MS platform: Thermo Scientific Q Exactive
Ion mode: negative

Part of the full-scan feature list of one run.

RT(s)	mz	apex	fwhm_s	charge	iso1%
957	140.963	9.4e5	3	-	-
957	611.144	4.9e5	68	-	-
958	141.071	8.9e5	8	1	4
958	97.000	2.9e5	3	-	-
960	141.069	6.0e5	2	-	-
961	426.022	4.3e5	76	1	12
961	612.147	1.3e5	57	-	-
962	140.965	5.2e5	2	1	6
962	140.962	7.9e5	3	1	4
962	141.069	6.8e5	2	-	-
963	96.976	2.1e5	6	-	-
964	140.962	7.0e5	2	-	-
966	141.071	6.8e5	4	-	-
966	92.975	2.5e5	3	-	-
966	115.003	2.5e5	35	-	-
967	263.475	1.5e5	68	2	28
969	140.961	2.3e5	3	-	-
970	97.001	2.8e5	3	-	-
971	96.939	3.9e5	4	-	-
971	278.000	1.5e5	16	-	-
971	78.936	1.4e5	4	-	-
971	134.894	2.1e5	10	-	-
972	134.017	2.9e5	84	-	-
972	78.982	1.2e5	10	-	-
972	140.963	5.6e5	2	-	-
973	115.003	3.3e5	14	-	-
973	92.975	2.7e5	7	-	-
974	482.961	1.5e5	38	-	-
974	129.055	2.3e5	75	-	-
974	587.978	1.3e5	43	-	-
974	442.016	1.2e5	76	-	-
976	101.061	2.2e5	28	-	-
976	521.982	2.0e5	31	-	-
976	78.936	1.7e5	8	-	-
976	166.014	1.5e5	91	-	-
977	92.975	2.6e5	3	-	-
977	94.972	1.2e5	140	-	-
977	216.928	8.7e5	56	-	-
977	96.940	2.1e5	2	-	-
977	141.069	5.0e5	5	-	-
977	96.999	4.6e5	9	-	-
977	191.102	1.8e5	5	-	-
978	306.076	5.0e5	161	-	-
978	195.051	3.4e5	43	-	-
979	96.939	4.8e5	10	-	-
979	101.024	2.7e5	162	-	-
979	217.003	1.4e5	137	-	-
980	97.000	4.6e5	3	-	-
980	141.071	4.3e5	2	-	-
980	96.940	4.2e5	2	-	-
980	140.964	4.0e5	2	-	-
980	191.105	2.2e5	2	1	8
980	190.937	1.9e5	1	-	-
981	115.003	3.4e5	16	-	-
982	92.975	2.7e5	4	-	-
982	191.102	2.1e5	4	-	-
983	89.024	5.5e5	134	1	5
983	115.076	2.3e5	8	-	-
984	78.936	1.7e5	5	-	-
986	97.000	3.6e5	3	-	-
986	141.071	3.0e5	4	-	-
986	191.106	2.0e5	4	-	-
986	78.982	1.4e5	4	-	-
987	147.030	1.8e5	58	-	-
987	96.939	4.8e5	6	-	-
987	140.963	3.9e5	6	-	-
987	143.107	2.9e5	5	-	-
987	190.935	2.8e5	9	-	-
987	78.936	1.7e5	3	-	-
988	92.975	2.6e5	2	-	-
989	98.974	2.9e5	60	-	-
989	97.000	4.4e5	3	-	-
989	141.070	3.6e5	2	1	5
989	191.103	2.9e5	2	1	6
989	78.981	1.6e5	2	-	-
989	105.038	4.2e5	19	-	-
990	97.001	3.7e5	3	-	-
990	141.071	2.8e5	3	-	-
990	191.106	2.2e5	3	1	8
990	78.982	1.3e5	4	-	-
990	140.963	3.6e5	5	-	-
990	336.887	2.6e5	67	-	-
991	92.975	2.6e5	5	-	-
992	196.894	2.1e5	31	-	-
992	96.939	4.6e5	4	-	-
992	78.936	1.6e5	5	-	-
993	176.936	7.6e5	42	-	-
993	314.905	3.4e5	49	-	-
993	198.918	2.4e5	48	-	-
993	292.923	2.0e5	32	-	-
993	97.000	4.5e5	2	-	-
993	173.009	2.5e5	56	-	-
993	456.846	1.2e5	47	-	-
994	141.070	3.4e5	2	-	-
994	78.981	1.5e5	2	-	-
994	112.012	1.3e5	51	-	-
994	193.023	4.0e5	52	1	9
994	129.019	1.9e5	57	-	-
995	96.939	4.5e5	3	-	-
995	140.963	3.4e5	5	-	-
